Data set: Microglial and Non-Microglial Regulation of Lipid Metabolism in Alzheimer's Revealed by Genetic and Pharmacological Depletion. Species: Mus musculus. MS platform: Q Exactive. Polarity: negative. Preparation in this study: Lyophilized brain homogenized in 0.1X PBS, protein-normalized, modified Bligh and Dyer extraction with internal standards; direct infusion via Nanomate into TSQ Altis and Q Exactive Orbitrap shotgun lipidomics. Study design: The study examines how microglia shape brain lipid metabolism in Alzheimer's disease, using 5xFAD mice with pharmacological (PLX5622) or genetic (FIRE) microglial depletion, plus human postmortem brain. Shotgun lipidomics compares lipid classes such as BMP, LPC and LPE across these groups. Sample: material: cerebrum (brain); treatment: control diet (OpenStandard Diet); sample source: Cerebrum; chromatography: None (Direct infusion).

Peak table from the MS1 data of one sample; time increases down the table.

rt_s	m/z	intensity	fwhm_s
164	761.949	1.4e4	3
165	720.516	2.9e4	16
165	882.847	2.2e4	18
165	775.933	2.2e4	5
165	665.349	1.9e4	9
165	801.402	1.8e4	10
165	633.330	1.7e4	8
165	785.551	1.7e4	3
165	993.925	1.6e4	3
165	771.978	1.5e4	7
165	886.937	1.6e4	4
166	613.539	2.1e4	8
166	884.609	2.0e4	9
166	822.540	1.9e4	7
166	759.477	1.7e4	11
166	555.387	1.6e4	3
166	734.469	3.1e4	12
166	623.295	2.5e4	12
166	593.407	1.9e4	10
166	555.461	1.5e4	13
167	902.932	2.3e4	12
167	776.556	2.6e4	8
167	751.679	2.1e4	3
167	710.636	1.8e4	4
167	777.509	1.6e4	10
167	577.372	1.4e4	3
167	760.467	1.3e4	6
168	768.528	2.7e4	10
168	765.695	1.8e4	8
168	588.505	1.7e4	6
168	860.541	1.4e4	4
168	858.925	2.1e4	4
168	551.502	2.1e4	19
168	650.615	2.1e4	12
168	555.524	1.4e4	9
168	793.499	1.3e4	3
169	710.467	3.1e4	8
169	861.942	3.1e4	10
169	682.604	2.6e4	8
169	731.549	1.9e4	5
